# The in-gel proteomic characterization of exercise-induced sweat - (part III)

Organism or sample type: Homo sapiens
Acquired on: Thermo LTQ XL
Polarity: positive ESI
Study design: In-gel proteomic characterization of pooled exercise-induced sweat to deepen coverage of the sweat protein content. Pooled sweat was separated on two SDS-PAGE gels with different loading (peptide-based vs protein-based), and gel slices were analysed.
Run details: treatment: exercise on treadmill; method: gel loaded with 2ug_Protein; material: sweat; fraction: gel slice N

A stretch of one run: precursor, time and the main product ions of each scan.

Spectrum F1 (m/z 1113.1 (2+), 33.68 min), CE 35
417.4:10
551.3:15
664.4:23
677.7:11
779.5:34
780.5:10
805.4:17
860.6:11
878.5:51
879.6:14
928.6:9
963.6:43
964.3:9
974.7:12
991.7:37
992.8:18
1048.2:11
1048.8:9
1088.5:17
1095.0:10
1095.9:49
1216.8:14
1234.8:53
1235.8:22
1347.9:100
1348.8:32
1446.8:48
1447.9:20
1548.8:8
1561.9:62
1562.9:38
1675.0:14
1675.9:11
1789.1:21
1808.9:15
1810.1:11

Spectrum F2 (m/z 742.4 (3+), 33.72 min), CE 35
417.3:66
530.5:62
544.6:22
561.0:43
589.6:25
618.1:21
674.7:30
677.5:100
678.5:26
702.0:20
702.6:23
711.0:92
711.6:35
730.6:24
731.2:96
766.4:76
767.1:27
774.9:38
805.5:82
806.7:20
840.3:43
848.8:63
878.5:70
896.8:58
905.2:73
934.6:26
962.3:27
989.1:26
991.7:40
997.8:38
1024.6:33
1033.4:91
1048.6:25
1088.7:29
1105.7:36
1120.7:50

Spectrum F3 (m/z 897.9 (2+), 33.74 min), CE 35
447.3:23
633.5:12
690.5:38
691.5:10
759.5:5
760.5:3
774.5:7
775.5:3
777.5:100
778.5:24
860.4:4
869.5:6
871.4:5
872.6:7
873.6:5
880.1:15
880.7:19
887.4:6
890.6:5
982.6:5
990.5:3
1000.5:36
1001.5:13
1003.7:11
1004.7:4
1018.5:16
1019.6:5
1069.5:4
1087.5:12
1088.7:4
1105.5:7
1144.5:5
1330.6:13
1331.6:6
1348.6:10
1349.6:5

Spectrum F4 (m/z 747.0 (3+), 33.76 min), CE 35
403.3:29
431.3:22
453.7:36
510.4:26
535.4:100
544.5:22
561.2:19
574.8:70
575.6:16
603.6:19
691.5:32
692.4:22
710.9:24
711.6:16
725.1:49
728.5:27
729.5:59
730.3:30
735.1:23
735.9:49
766.4:23
780.8:15
789.1:15
819.5:19
840.0:27
862.8:27
905.3:32
906.5:15
910.6:20
919.2:77
1011.5:24
1033.4:18
1034.7:17
1047.4:63
1091.7:34
1220.6:15

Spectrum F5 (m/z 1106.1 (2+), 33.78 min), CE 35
403.3:8
417.3:7
647.2:7
663.5:8
664.5:11
779.4:19
805.6:8
857.5:6
860.5:6
861.5:6
878.5:28
956.9:22
974.6:6
991.6:26
992.6:6
1033.3:8
1069.4:46
1070.5:17
1087.6:100
1088.8:64
1089.8:16
1091.6:42
1092.7:15
1220.7:26
1221.7:11
1333.7:40
1334.8:16
1420.7:9
1432.9:25
1433.9:12
1547.9:30
1548.9:24
1661.0:7
1775.0:8
1809.0:12
1810.0:9

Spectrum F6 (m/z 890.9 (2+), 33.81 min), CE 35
390.3:6
447.3:20
633.5:16
655.4:5
672.6:5
673.5:4
676.4:7
690.5:41
691.5:10
698.4:6
699.5:7
743.5:4
755.6:4
759.6:7
760.6:6
763.4:22
776.6:8
777.5:27
778.5:12
779.5:6
811.6:5
825.7:4
828.6:10
829.5:7
837.4:5
846.5:8
854.6:16
855.6:21
856.6:5
860.8:5
872.6:100
873.6:70
874.6:13
876.7:6
1000.5:9
1002.5:4

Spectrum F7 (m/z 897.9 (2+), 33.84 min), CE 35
447.3:19
633.4:12
690.4:37
759.6:5
774.4:8
777.4:100
869.4:7
870.9:4
872.6:6
873.6:4
880.0:18
880.6:9
884.1:3
887.3:4
982.5:6
990.6:4
1000.5:41
1003.7:13
1018.4:16
1069.5:4
1087.6:12
1105.4:7
1144.5:5
1162.5:3
1330.6:14
1348.6:12
1567.9:4

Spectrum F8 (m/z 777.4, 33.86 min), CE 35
276.2:11
373.4:3
390.4:8
429.4:3
447.3:26
457.3:3
541.3:4
558.3:4
567.3:4
568.3:6
585.4:8
586.4:15
603.3:7
615.4:3
616.4:3
630.4:6
633.4:34
642.4:5
690.6:7
698.6:5
715.5:17
716.5:10
724.5:7
731.4:5
732.8:5
733.6:13
741.5:18
742.5:20
747.6:9
758.8:16
759.6:100
760.5:73

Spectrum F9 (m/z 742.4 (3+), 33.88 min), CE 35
417.3:68
530.4:67
553.6:23
561.0:41
589.5:23
618.0:26
666.2:26
674.5:31
677.5:100
678.5:26
702.3:34
710.9:82
711.6:40
724.3:22
731.2:73
766.5:65
767.1:26
775.2:41
805.6:70
806.5:21
840.2:47
848.5:37
878.6:63
896.5:44
905.0:41
905.6:28
934.6:24
991.6:48
997.9:43
1024.8:58
1033.2:54
1033.8:42
1048.5:22
1088.6:33
1105.6:44
1120.7:46

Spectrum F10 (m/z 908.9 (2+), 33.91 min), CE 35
760.3:9
786.5:9
814.6:8
822.1:8
831.0:16
836.1:12
844.6:11
859.4:13
865.0:16
866.1:9
869.1:9
869.8:18
872.7:8
873.8:11
877.2:15
878.3:78
879.2:9
882.5:13
886.0:29
887.1:100
889.8:12
890.5:49
891.4:67
892.2:16
894.3:47
895.0:29
895.7:16
900.0:35
900.7:20
1342.8:10
1541.7:10
1542.6:15
1598.7:10
1614.9:16
1642.7:17
1660.6:9

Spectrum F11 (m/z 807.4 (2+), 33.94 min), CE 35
528.4:4
629.4:10
640.3:4
649.0:15
649.6:7
686.5:100
687.5:18
706.8:4
710.4:16
728.4:45
729.5:8
785.6:24
786.6:7
789.6:13
790.6:15
793.3:4
829.5:10
886.6:78
887.7:27
892.4:13
893.5:3
910.4:22
911.6:4
928.5:28
929.7:10
985.8:16
986.7:5
1086.8:17
1087.7:6

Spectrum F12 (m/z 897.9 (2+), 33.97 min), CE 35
447.3:23
633.5:12
690.5:39
691.5:9
759.5:5
760.5:4
774.4:8
775.5:4
777.6:100
778.5:26
869.5:6
870.7:4
871.6:4
872.6:7
873.6:5
880.1:14
880.7:22
884.3:5
887.4:7
890.6:5
982.5:5
1000.5:42
1001.5:13
1003.7:13
1004.7:4
1018.5:18
1019.5:5
1069.5:4
1087.6:12
1105.5:7
1144.5:5
1162.6:3
1330.6:15
1331.6:6
1348.6:10
1349.7:4

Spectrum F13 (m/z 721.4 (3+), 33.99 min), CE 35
478.4:4
591.4:8
636.6:3
704.4:4
786.7:5
843.2:3
846.8:10
904.3:19
959.8:19
968.9:100
1025.4:12

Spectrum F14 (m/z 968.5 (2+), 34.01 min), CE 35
391.3:6
466.0:6
478.2:17
591.4:31
704.5:18
718.0:14
718.6:9
774.5:7
817.7:31
831.4:6
838.1:6
846.8:100
929.5:7
932.7:32
933.8:7
941.9:16
950.5:56
951.2:48
959.6:8
1069.6:43
1070.8:11
1101.7:11
1119.6:9
1170.7:32
1171.8:13
1214.6:8
1232.7:8
1271.8:46
1272.8:20
1327.7:16
1328.7:7
1345.8:12
1434.9:32
1435.9:17
1440.7:9
1458.9:7

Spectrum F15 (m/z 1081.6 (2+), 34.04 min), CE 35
478.3:15
591.4:26
704.6:13
817.6:29
818.4:5
846.6:56
895.1:6
904.1:19
932.6:21
950.7:5
959.7:17
968.6:13
992.2:6
1050.7:10
1051.7:5
1059.0:7
1063.2:13
1063.9:34
1069.8:29
1170.4:7
1171.0:26
1172.0:5
1212.7:12
1271.8:52
1327.6:5
1345.9:12
1416.8:7
1434.9:100
1435.9:8
1458.7:10
1548.0:10
1571.8:29
1572.7:4
1684.9:15
1807.3:5
1987.7:5

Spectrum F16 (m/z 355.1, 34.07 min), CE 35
267.0:100
284.8:16
336.4:4
337.2:7
339.2:4

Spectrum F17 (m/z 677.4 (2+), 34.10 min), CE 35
365.2:9
415.2:8
461.6:14
480.3:15
504.0:12
505.0:12
517.9:18
552.6:7
554.9:18
561.5:11
562.3:8
564.0:72
566.3:11
575.5:100
579.3:33
604.8:7
610.0:31
613.4:10
619.0:53
628.0:15
654.6:6
658.5:7
659.7:23
668.5:32
707.5:9
775.5:13
804.6:9
822.5:13
874.6:19
921.6:39
922.5:7
989.6:28
1034.6:42
1035.7:7
1126.7:12
1149.7:13

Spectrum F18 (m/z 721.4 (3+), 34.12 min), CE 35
478.3:5
591.4:9
703.2:4
704.4:5
774.8:3
786.7:6
846.8:12
904.4:23
959.5:9
960.1:11
968.9:100
969.7:3
1025.4:12

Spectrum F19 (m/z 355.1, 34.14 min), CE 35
267.0:100
285.0:18
336.4:5
337.1:7
339.2:5

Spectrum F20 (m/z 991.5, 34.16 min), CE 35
480.3:6
551.3:15
664.3:13
692.5:7
747.5:5
763.6:9
764.5:5
765.4:8
777.5:10
779.5:9
805.6:9
833.1:6
837.4:5
850.6:8
854.6:4
859.8:5
860.5:15
861.5:9
862.6:12
874.5:6
876.6:17
877.9:7
878.7:86
888.6:5
890.7:7
892.7:25
945.3:6
946.6:18
947.6:6
955.5:10
956.6:22
960.4:4
963.6:64
972.6:12
973.6:100
974.7:96

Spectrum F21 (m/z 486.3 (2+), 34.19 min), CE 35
173.1:23
201.1:24
246.3:5
269.3:8
314.1:8
385.2:6
386.4:15
396.3:6
427.0:4
440.0:3
449.9:4
450.9:3
457.7:4
458.4:3
467.7:11
468.3:16
469.3:4
587.6:12
658.5:58
726.4:11
771.5:100
807.5:4
825.5:13

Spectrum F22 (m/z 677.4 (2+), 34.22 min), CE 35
365.2:11
415.3:8
461.6:15
480.3:19
495.7:7
503.9:12
505.0:11
517.9:21
518.9:9
553.3:10
554.9:18
561.4:12
562.5:7
564.0:81
566.5:16
575.4:100
576.0:7
579.3:36
609.9:34
613.4:15
618.9:57
628.0:16
654.4:8
658.4:8
659.7:27
668.5:33
707.4:8
775.5:16
804.5:12
822.5:17
874.6:22
921.6:43
989.5:30
1034.6:49
1126.7:11
1149.7:14

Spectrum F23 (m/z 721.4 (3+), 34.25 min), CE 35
478.4:5
591.3:9
636.5:4
703.4:7
704.4:5
786.4:3
846.5:7
847.2:5
904.3:20
959.9:23
968.9:100
969.7:6
1025.4:11

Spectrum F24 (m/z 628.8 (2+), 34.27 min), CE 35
207.1:11
304.3:11
360.3:21
389.2:8
417.2:30
475.4:36
503.0:10
511.6:8
514.2:12
544.4:9
557.3:9
562.4:80
564.3:27
575.4:9
582.3:14
584.8:8
591.9:9
603.8:10
610.2:41
611.2:45
619.1:12
620.0:20
659.3:14
675.6:47
677.4:25
695.6:24
764.3:8
782.5:16
789.6:8
804.5:8
822.1:9
822.7:100
935.6:23
1022.7:36
1064.5:8
1082.7:14

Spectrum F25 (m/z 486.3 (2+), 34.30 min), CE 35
173.1:19
201.0:20
246.2:6
269.2:5
314.1:7
359.6:3
386.4:16
396.3:6
458.3:3
467.4:8
468.2:16
469.2:6
477.6:5
587.5:13
658.5:60
726.4:10
771.1:6
771.7:100
807.4:5
825.7:7

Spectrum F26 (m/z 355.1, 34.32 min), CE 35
267.1:100
284.9:18
336.4:4
337.1:7
339.1:5

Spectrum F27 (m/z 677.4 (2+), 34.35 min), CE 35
365.2:11
461.4:10
480.3:23
503.8:11
504.8:8
517.9:27
552.6:11
554.9:13
561.4:11
562.4:10
563.9:68
564.5:7
566.5:11
575.4:100
576.0:9
579.4:39
596.2:9
604.7:9
610.0:39
613.5:17
619.0:52
628.0:14
654.7:8
658.6:11
659.7:30
668.4:35
707.5:9
775.4:14
804.5:10
822.5:17
874.5:23
921.5:46
989.6:34
1034.7:47
1126.6:13
1149.7:14

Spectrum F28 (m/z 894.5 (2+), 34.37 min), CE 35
489.4:4
522.3:3
540.4:5
579.4:3
621.2:6
639.4:15
657.3:8
750.4:12
768.3:29
786.4:16
787.5:8
875.5:5
876.4:9
1002.6:100
1113.8:5
1131.7:48
1230.7:25
1299.8:4
1359.8:9
1641.8:12

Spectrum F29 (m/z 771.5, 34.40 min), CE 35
300.2:27
314.2:12
342.2:10
359.3:31
368.1:14
382.1:11
385.2:19
395.2:19
397.4:13
399.3:14
413.3:80
423.3:17
427.3:13
437.2:11
441.2:9
457.9:11
458.5:41
467.2:30
480.4:16
481.4:27
484.4:17
494.3:23
498.4:46
508.4:33
512.4:78
526.3:100
536.3:16
580.4:27
587.6:12
597.3:18
607.4:19
625.3:55
752.7:20
753.5:30
758.2:9
759.1:12

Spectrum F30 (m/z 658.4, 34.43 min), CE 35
201.0:16
213.0:7
229.1:5
246.1:17
255.2:7
269.0:5
300.2:57
312.2:5
342.3:5
354.3:10
359.3:23
368.2:14
385.3:30
395.2:15
399.3:24
413.2:91
423.2:18
441.0:7
457.9:16
458.6:100
466.5:15
467.3:27
484.3:44
494.1:12
512.3:37
579.7:5
598.4:5
612.0:7
621.4:6
622.2:6
628.5:9
639.4:30
640.4:44
641.4:5
648.6:8
649.7:9

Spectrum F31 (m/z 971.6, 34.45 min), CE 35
300.2:5
359.5:6
366.8:6
367.4:8
413.1:6
458.3:15
482.1:18
496.2:36
500.2:5
512.4:5
514.4:8
526.4:6
568.4:10
582.5:5
594.6:15
595.3:100
597.6:5
609.5:5
612.8:7
613.6:32
625.6:10
658.4:8
663.4:5
681.5:10
694.5:15
696.4:5
698.4:11
708.5:69
712.4:15
726.5:36
771.5:6
807.6:24
825.6:15
922.2:13
952.9:5
953.6:14

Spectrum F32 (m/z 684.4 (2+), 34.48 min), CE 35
316.2:8
365.2:9
461.5:10
480.3:21
503.9:10
505.2:13
517.9:17
518.9:9
552.4:11
553.5:10
561.7:22
566.5:20
568.4:11
571.0:72
575.4:100
579.3:33
581.6:10
605.1:9
609.9:39
611.7:9
619.0:75
620.5:10
659.4:12
665.4:11
666.2:22
666.9:9
668.6:19
674.5:11
675.4:43
789.5:12
822.6:17
888.6:15
921.6:36
1003.6:31
1034.7:53
1149.7:27

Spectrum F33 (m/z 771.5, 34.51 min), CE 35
300.2:22
314.2:14
359.4:25
368.2:11
385.2:27
395.2:22
397.3:12
409.1:14
413.2:86
423.2:24
437.2:10
458.4:47
467.3:28
480.7:8
481.4:21
484.4:17
494.3:18
496.3:10
498.3:38
508.3:25
512.2:78
526.3:100
536.3:17
579.8:12
580.5:31
587.5:9
597.4:19
607.5:21
625.4:47
669.5:8
671.5:11
751.5:8
752.6:14
753.4:25
754.4:11
761.9:8

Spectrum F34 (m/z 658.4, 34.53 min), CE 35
201.0:10
213.1:5
229.2:5
246.2:21
255.1:7
267.0:6
269.1:4
300.1:60
312.1:3
324.1:4
350.1:8
354.2:8
359.4:18
368.3:9
383.3:4
385.2:23
395.3:10
399.2:20
413.1:83
423.2:10
458.4:100
467.2:28
484.3:25
494.3:13
511.7:4
512.4:34
614.4:4
621.5:7
622.4:5
623.6:5
628.4:7
639.5:18
640.4:28
641.2:5
648.6:6
649.5:6

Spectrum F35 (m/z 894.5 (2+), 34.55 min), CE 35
489.4:3
534.4:3
540.2:8
558.3:6
579.4:8
621.5:7
639.4:15
657.2:5
750.4:14
768.4:30
786.5:12
804.5:3
822.5:4
858.6:3
875.6:6
876.3:10
877.1:3
1002.6:100
1113.8:5
1131.6:50
1230.7:30
1299.5:4
1359.8:12
1542.9:3
1623.8:3
1641.8:14

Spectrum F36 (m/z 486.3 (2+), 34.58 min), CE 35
173.0:23
201.1:20
246.3:6
269.2:6
314.2:9
385.4:5
386.4:20
396.3:4
427.0:4
439.9:5
449.9:3
458.3:5
467.4:5
468.1:22
469.0:6
477.2:3
587.4:13
658.5:54
726.5:10
771.6:100
807.3:4
825.4:9

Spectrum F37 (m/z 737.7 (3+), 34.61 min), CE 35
403.3:57
516.3:32
546.4:14
547.1:17
561.0:46
611.0:21
646.6:23
663.5:54
664.5:14
701.8:14
702.6:21
711.1:81
726.3:60
726.9:23
766.7:50
774.9:24
775.6:15
791.6:52
839.9:24
848.7:41
878.5:43
896.7:65
905.2:93
920.6:17
962.3:29
989.0:18
989.7:18
991.7:34
997.6:28
998.3:18
1024.5:46
1025.2:24
1033.4:100
1074.7:21
1091.6:33
1120.7:30

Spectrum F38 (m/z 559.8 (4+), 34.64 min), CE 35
199.2:3
227.0:3
239.1:3
541.2:6
542.2:5
591.2:4
591.8:15
596.8:3
606.0:4
664.7:6
665.4:10
670.9:100
671.7:21
702.5:4
708.8:28
886.5:14
887.3:11
913.6:5

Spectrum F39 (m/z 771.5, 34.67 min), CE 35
300.2:28
314.2:18
359.5:30
368.1:18
385.3:28
395.4:17
409.2:11
413.2:95
423.2:23
427.2:16
441.2:17
458.5:56
467.4:24
481.3:58
484.5:22
494.2:27
498.4:42
508.4:38
512.3:100
526.4:96
536.3:21
580.5:40
597.4:20
607.2:22
625.4:64
657.1:15
671.6:12
730.7:15
741.1:24
741.8:15
752.8:30
753.5:32
757.4:25
759.2:13
761.5:21
762.4:14

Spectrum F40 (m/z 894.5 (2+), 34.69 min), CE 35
489.4:5
522.2:3
540.4:5
621.4:6
639.4:11
655.4:3
657.4:4
750.3:13
768.5:25
786.4:11
787.6:9
818.4:3
821.6:6
829.3:3
875.3:4
876.3:19
877.4:4
1002.6:100
1113.7:7
1131.6:50
1230.7:33
1299.7:5
1359.6:12
1542.9:4
1623.9:4
1641.7:13
